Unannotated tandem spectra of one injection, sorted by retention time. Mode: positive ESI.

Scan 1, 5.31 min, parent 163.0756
89.058 32
97.989 31
105.035 90
106.034 15
107.084 22
140.063 35
141.973 21
149.979 18
154.053 28
163.078 100

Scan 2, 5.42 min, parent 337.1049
221.117 4
244.129 6
282.044 4
316.213 4
317.176 8
319.234 4
335.176 6
335.222 6
335.252 5
337.105 100

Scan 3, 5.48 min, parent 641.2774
150.062 27
191.105 30
197.134 22
199.146 44
365.129 34
401.242 25
521.236 31
581.256 35
639.338 27
641.284 100

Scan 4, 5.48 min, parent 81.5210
79.020 100

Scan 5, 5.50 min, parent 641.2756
149.063 25
309.213 20
334.093 35
337.107 19
341.178 26
581.253 38
582.255 21
584.266 19
625.431 28
641.279 100

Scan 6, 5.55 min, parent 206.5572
100.987 5
105.034 100
106.038 11
132.974 7
160.991 26
179.002 21
195.050 38
196.044 7
197.014 10
204.054 24

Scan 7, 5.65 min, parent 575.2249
163.085 9
261.109 63
262.110 11
265.139 12
287.172 9
334.140 10
337.104 100
338.109 30
381.154 10
409.700 10

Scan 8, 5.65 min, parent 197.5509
105.033 100
116.996 28
155.061 36
160.992 37
163.148 31
178.997 34
186.055 35
187.054 29
187.122 32
190.090 34

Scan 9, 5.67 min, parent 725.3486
225.168 18
285.185 18
337.106 20
411.237 100
411.288 17
412.239 45
547.238 18
645.297 19
681.414 25
723.389 20

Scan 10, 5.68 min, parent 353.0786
105.067 48
199.092 46
215.150 44
233.077 100
252.035 49
283.163 48
313.181 67
331.192 75
334.177 44
350.732 57

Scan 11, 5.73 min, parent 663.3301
249.105 41
337.105 72
338.104 58
347.157 40
353.079 36
373.231 39
639.357 60
661.320 38
661.364 46
663.336 100

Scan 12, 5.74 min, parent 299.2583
105.037 60
111.120 100
139.084 69
179.143 56
212.238 63
265.213 57
281.245 63
283.283 75
297.290 74
299.263 81

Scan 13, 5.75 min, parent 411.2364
111.094 22
112.041 20
163.084 23
255.081 21
371.158 33
372.159 29
376.322 31
376.360 25
392.194 31
411.239 100

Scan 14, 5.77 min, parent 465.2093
257.006 40
347.171 45
365.146 58
383.157 100
384.159 55
419.182 69
421.307 41
442.191 96
443.207 44
460.200 49

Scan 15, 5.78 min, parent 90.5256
79.016 100
87.979 75
88.026 86
88.125 47

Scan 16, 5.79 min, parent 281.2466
97.103 100
125.097 61
159.068 74
187.147 61
199.109 58
239.174 56
263.238 66
265.248 61
269.146 72
281.243 86

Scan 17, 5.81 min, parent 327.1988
93.067 28
109.102 44
125.102 31
149.062 28
163.078 42
195.037 28
267.206 28
293.262 31
306.148 31
327.200 100

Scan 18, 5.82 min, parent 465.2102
123.040 64
255.001 50
365.132 71
383.155 100
401.164 50
419.177 94
420.179 99
437.193 80
442.189 95
443.182 46

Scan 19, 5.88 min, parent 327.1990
91.058 35
163.075 43
185.028 52
257.111 34
258.158 28
267.152 28
273.196 30
293.214 47
309.189 30
327.199 100

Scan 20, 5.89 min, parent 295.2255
99.124 27
104.128 32
111.046 32
167.142 29
197.142 34
239.168 29
254.120 32
273.216 30
277.219 48
295.223 100

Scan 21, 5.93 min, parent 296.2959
83.083 31
103.076 28
105.076 36
111.059 28
123.120 33
255.230 43
263.156 35
277.214 42
294.202 36
296.292 100

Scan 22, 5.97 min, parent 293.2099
95.082 75
99.041 94
107.072 90
159.117 77
163.085 78
179.108 75
242.157 82
249.269 100
275.196 83
291.197 81

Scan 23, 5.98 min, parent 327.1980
99.116 56
145.070 56
185.038 60
233.061 52
233.086 53
251.055 50
293.216 53
309.274 52
325.320 58
327.195 100

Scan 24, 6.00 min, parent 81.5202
79.018 100
79.769 64

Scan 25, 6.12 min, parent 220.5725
105.034 100
106.036 18
113.032 23
146.084 21
160.990 26
179.000 33
197.017 21
209.064 63
218.067 26
219.031 18

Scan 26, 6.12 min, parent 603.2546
200.149 8
259.087 8
261.110 79
262.109 22
262.169 7
296.207 8
357.279 8
365.136 100
366.140 22
441.245 7

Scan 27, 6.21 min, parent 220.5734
105.034 100
106.037 20
160.991 28
163.074 28
179.003 33
197.012 37
200.056 19
209.066 85
215.025 12
218.069 28

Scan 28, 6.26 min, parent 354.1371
105.033 61
106.054 10
153.102 8
163.075 100
164.080 10
254.085 7
293.122 10
296.156 7
342.192 8
354.138 60

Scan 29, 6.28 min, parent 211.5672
97.099 15
105.033 100
149.062 30
160.991 62
163.077 31
179.001 27
197.013 24
198.022 17
201.081 18
209.065 65

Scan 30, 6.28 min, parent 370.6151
105.034 72
106.037 15
163.076 100
163.101 7
164.079 12
253.018 9
309.094 9
336.302 6
357.040 7
368.143 8

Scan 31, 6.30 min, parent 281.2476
97.101 100
111.114 76
125.102 46
137.095 79
149.132 64
161.131 67
165.127 45
167.141 67
246.224 54
263.242 55

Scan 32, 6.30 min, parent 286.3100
117.093 7
127.111 7
165.130 7
169.057 7
217.091 7
225.078 8
244.122 6
252.045 8
284.328 14
286.310 100

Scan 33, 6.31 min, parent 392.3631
98.105 16
133.084 16
196.130 15
319.057 12
349.356 24
352.198 14
362.124 19
377.274 13
390.294 12
392.364 100

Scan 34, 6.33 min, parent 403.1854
105.033 16
163.077 100
164.081 16
270.239 3
271.244 5
282.280 8
283.270 3
343.152 6
365.141 8
401.333 4

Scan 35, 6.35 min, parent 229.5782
91.032 45
105.032 100
149.082 40
151.143 37
163.072 66
197.009 56
206.096 40
209.067 66
215.027 39
218.076 58

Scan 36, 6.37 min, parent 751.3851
163.076 11
365.136 10
407.179 8
426.187 6
579.833 6
631.440 13
632.438 11
650.444 5
671.481 6
751.388 100

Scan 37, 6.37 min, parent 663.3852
125.097 7
174.133 6
319.226 7
325.323 12
365.135 100
366.141 28
489.241 6
543.373 10
544.395 7
647.415 6

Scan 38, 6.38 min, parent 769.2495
246.985 39
349.107 41
365.131 100
399.109 45
427.106 49
428.109 76
469.210 37
479.205 37
693.470 48
767.358 69

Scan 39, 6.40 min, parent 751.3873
374.159 9
421.221 10
517.718 12
631.435 14
632.442 26
650.452 9
671.489 10
695.267 9
749.505 19
751.388 100

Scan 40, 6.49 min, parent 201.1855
83.047 47
103.075 46
117.090 48
155.111 45
159.971 51
175.092 43
179.003 41
183.102 45
188.002 48
201.183 100

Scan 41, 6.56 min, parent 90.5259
79.017 84
88.025 100

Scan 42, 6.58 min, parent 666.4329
157.059 12
184.074 100
353.083 12
365.136 32
366.140 24
502.372 12
663.323 16
663.460 76
664.462 61
666.438 39

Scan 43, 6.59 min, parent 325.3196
91.055 18
95.084 33
111.120 19
175.182 22
177.161 18
183.106 19
265.175 19
310.225 19
323.259 30
325.322 100

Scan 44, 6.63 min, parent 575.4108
105.033 10
133.087 13
149.060 20
163.076 19
337.104 12
338.104 10
365.135 14
366.136 11
573.400 31
575.414 100

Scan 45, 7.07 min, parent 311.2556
95.086 9
125.064 6
127.114 5
169.078 6
237.214 5
243.145 5
286.105 6
293.243 10
305.137 6
311.256 100

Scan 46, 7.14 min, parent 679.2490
185.132 10
293.213 9
337.103 75
338.107 13
351.288 7
355.286 18
365.137 100
365.190 7
366.141 20
677.475 18

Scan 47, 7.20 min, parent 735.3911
109.102 10
234.107 9
295.193 10
365.137 12
421.302 10
555.746 10
615.443 14
733.413 13
733.434 9
735.393 100

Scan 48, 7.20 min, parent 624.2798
163.076 89
221.120 37
241.193 27
311.259 29
337.103 89
381.345 36
445.364 29
446.373 29
463.378 29
545.396 100

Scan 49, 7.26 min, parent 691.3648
154.085 7
317.172 6
337.102 13
365.136 27
366.140 8
510.417 8
571.415 17
572.418 6
611.463 8
691.367 100

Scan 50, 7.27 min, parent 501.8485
89.059 100
99.045 69
142.084 48
144.077 49
151.118 53
188.104 75
210.118 52
395.228 48
493.331 51
501.851 55

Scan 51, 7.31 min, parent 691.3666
362.779 11
365.138 49
366.140 13
378.325 22
469.381 11
571.423 24
572.415 12
688.427 12
689.462 17
691.369 100

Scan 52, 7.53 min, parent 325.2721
95.085 9
107.089 5
137.131 6
139.112 5
149.130 7
191.179 5
285.282 20
286.304 5
309.276 9
325.272 100

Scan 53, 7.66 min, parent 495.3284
113.060 10
131.087 13
183.106 11
203.136 10
254.099 11
475.328 15
485.322 11
493.333 11
493.412 11
495.328 100

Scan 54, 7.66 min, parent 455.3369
107.086 17
121.100 23
131.076 17
143.071 20
148.990 17
200.979 17
201.148 22
376.348 22
421.345 25
455.336 100

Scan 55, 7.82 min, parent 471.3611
95.088 6
123.120 5
139.078 5
157.089 5
203.181 5
213.118 5
233.146 4
453.339 13
469.350 32
471.362 100

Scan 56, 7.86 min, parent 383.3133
99.080 9
114.091 13
149.135 14
169.125 8
321.310 10
338.343 89
339.344 14
381.277 27
381.346 9
383.313 100

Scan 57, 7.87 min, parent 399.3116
95.089 100
125.059 80
139.150 63
143.067 67
179.141 68
381.291 97
397.297 57
397.352 69
397.364 58
397.373 63

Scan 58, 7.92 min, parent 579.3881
99.120 9
206.094 9
261.108 10
267.119 14
267.156 10
479.284 10
545.360 12
576.389 17
577.398 30
579.384 100

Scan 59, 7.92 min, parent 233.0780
86.091 26
172.096 100
172.127 32
173.051 22
173.102 28
176.128 26
177.148 26
191.128 39
214.166 29
233.079 89

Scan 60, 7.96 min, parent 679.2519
337.106 61
365.136 100
366.142 21
367.135 9
507.380 11
675.374 9
676.375 18
676.462 15
677.383 13
677.454 14

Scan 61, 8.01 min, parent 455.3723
109.103 42
121.101 51
137.133 37
196.119 42
201.163 43
217.156 42
229.198 41
232.209 38
301.242 40
455.366 100

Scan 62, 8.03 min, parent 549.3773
139.112 24
177.089 22
337.111 33
338.107 24
479.375 25
541.903 23
547.356 51
547.370 35
547.387 28
549.381 100

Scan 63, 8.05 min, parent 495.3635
174.067 11
179.103 11
261.098 12
381.273 13
384.027 11
455.355 24
493.088 11
493.343 26
493.396 19
495.362 100

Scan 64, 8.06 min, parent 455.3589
118.098 68
137.132 74
161.127 81
191.178 85
215.146 68
216.140 74
237.145 71
395.327 97
423.331 100
437.333 73

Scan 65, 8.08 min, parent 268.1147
85.063 25
101.059 25
172.100 100
186.112 49
187.106 25
194.078 25
207.157 31
209.119 27
210.120 31
227.126 26

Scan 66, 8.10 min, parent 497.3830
123.122 23
172.110 21
217.148 21
453.337 53
454.338 27
472.250 21
481.396 27
495.363 31
495.399 24
497.382 100

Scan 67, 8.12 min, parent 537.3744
109.065 13
171.991 15
222.183 12
495.346 22
496.340 11
499.413 11
519.344 17
535.356 25
535.408 11
537.373 100

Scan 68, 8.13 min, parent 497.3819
427.364 39
453.332 100
454.338 42
455.350 33
479.367 45
481.380 34
494.353 39
495.349 87
495.838 45
497.379 95

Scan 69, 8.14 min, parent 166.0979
84.958 10
124.086 49
125.082 26
147.081 10
148.088 14
149.072 15
166.096 100

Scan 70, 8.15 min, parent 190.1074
87.042 20
88.050 24
130.085 67
131.089 20
145.031 16
149.950 17
150.108 16
172.949 16
174.091 19
190.105 100

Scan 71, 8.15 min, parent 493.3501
113.115 30
137.156 28
182.088 23
211.145 25
265.136 28
377.300 28
453.335 45
454.342 41
491.363 33
493.347 100

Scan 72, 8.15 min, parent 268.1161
93.069 23
141.983 30
145.101 27
172.097 89
174.099 34
186.115 100
212.143 34
251.099 24
252.114 29
268.117 94

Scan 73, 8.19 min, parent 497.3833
97.101 28
125.097 31
193.165 21
355.279 29
453.328 38
459.326 32
460.315 21
495.203 31
495.354 48
497.382 100

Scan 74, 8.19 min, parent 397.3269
95.082 9
114.130 10
133.102 8
173.135 8
181.163 9
223.209 11
311.234 10
313.166 10
359.251 9
397.329 100

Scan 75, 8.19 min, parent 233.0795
87.042 23
105.037 26
161.123 22
172.095 98
172.813 16
173.109 21
195.866 19
215.136 19
231.259 34
233.081 100

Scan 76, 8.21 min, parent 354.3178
113.080 21
114.083 18
116.061 18
121.105 21
128.117 18
244.035 20
331.304 32
332.313 20
349.320 20
354.316 100

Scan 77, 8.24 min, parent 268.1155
86.106 33
121.098 30
137.133 49
172.099 62
186.114 100
187.117 28
194.100 31
249.151 31
265.000 29
268.116 62

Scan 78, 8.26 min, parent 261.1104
154.090 71
177.113 63
177.139 71
179.058 65
185.015 90
186.106 70
207.139 67
216.119 63
219.102 73
243.210 100

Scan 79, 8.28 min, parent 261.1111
99.080 7
139.067 7
174.096 9
176.098 7
184.097 8
216.991 7
245.111 12
246.208 7
259.123 7
261.112 100

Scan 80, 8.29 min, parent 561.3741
184.119 8
232.221 8
249.107 19
269.185 8
279.232 10
293.711 9
525.487 9
541.407 10
559.384 9
561.376 100

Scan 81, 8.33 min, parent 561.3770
124.041 8
172.114 8
249.109 8
251.124 8
337.105 10
446.317 9
518.353 9
541.449 8
559.400 21
561.377 100

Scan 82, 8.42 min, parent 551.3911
133.086 5
166.090 4
228.137 5
337.105 4
513.405 4
543.385 6
544.381 5
549.374 19
549.461 7
551.390 100

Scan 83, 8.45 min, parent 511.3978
89.058 20
113.136 19
115.118 22
365.139 20
431.497 19
468.046 19
479.357 20
509.381 42
509.823 19
511.400 100

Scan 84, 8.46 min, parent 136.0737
96.040 100

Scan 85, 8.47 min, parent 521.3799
133.089 11
233.866 11
273.715 11
284.011 10
364.277 11
443.695 11
513.862 11
518.900 12
519.363 21
521.382 100

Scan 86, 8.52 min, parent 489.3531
111.040 17
116.919 20
177.113 17
233.116 100
234.125 26
251.124 32
256.273 17
261.110 25
321.108 18
487.373 47

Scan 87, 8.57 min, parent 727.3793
117.095 7
185.121 6
211.058 6
337.106 100
338.111 16
413.267 7
429.385 7
685.432 9
724.463 9
725.493 8

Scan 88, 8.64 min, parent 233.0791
86.096 12
87.047 46
156.989 21
158.077 25
165.077 35
172.099 100
175.113 18
190.906 45
192.149 34
233.075 79

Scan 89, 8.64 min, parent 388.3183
103.019 21
149.023 30
199.146 23
287.153 32
290.114 28
334.268 35
342.311 31
348.321 23
379.842 23
388.315 100

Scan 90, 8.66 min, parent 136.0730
91.075 21
93.073 13
96.079 13
107.074 16
108.064 15
116.970 11
136.075 100

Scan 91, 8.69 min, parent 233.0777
87.043 25
134.088 19
147.122 27
151.072 18
172.097 49
174.130 17
175.110 20
185.884 18
216.125 24
233.080 100

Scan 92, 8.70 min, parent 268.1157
101.058 15
126.136 10
157.076 10
172.097 32
186.115 33
187.117 10
190.110 10
208.102 17
250.107 11
268.115 100

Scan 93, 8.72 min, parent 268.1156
101.060 24
125.095 13
127.154 14
158.838 12
172.098 38
186.111 100
191.106 12
208.098 17
219.085 12
268.118 92

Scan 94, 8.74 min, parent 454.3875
114.089 46
135.122 43
137.872 36
201.081 56
416.368 49
418.356 54
436.379 100
437.383 55
452.292 45
454.389 98

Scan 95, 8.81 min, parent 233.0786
87.039 17
111.080 18
128.070 22
130.085 19
172.097 98
173.101 19
189.113 21
190.113 28
217.185 19
233.079 100

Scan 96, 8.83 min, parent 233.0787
86.069 23
87.045 34
147.096 24
164.141 21
166.100 23
172.096 100
173.100 24
176.128 24
191.139 25
233.078 94

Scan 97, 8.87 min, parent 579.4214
120.087 10
199.123 11
219.161 11
243.178 12
254.112 12
267.158 19
313.317 11
337.108 29
577.412 49
579.423 100

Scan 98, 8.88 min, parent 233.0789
87.043 33
160.052 17
165.074 13
172.097 71
173.097 18
176.093 15
189.072 16
206.128 16
214.136 15
233.077 100

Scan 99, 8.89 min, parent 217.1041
80.947 22
82.947 24
90.981 20
134.070 19
158.084 34
161.070 28
175.124 21
188.122 18
198.148 34
217.103 100

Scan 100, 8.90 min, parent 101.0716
90.912 16
99.532 27
101.070 100

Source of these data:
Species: Homo sapiens
Instrument: maXis (Bruker Daltonics maXis series)
Preparation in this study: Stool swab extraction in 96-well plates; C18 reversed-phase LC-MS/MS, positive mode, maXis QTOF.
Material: human stool
Title: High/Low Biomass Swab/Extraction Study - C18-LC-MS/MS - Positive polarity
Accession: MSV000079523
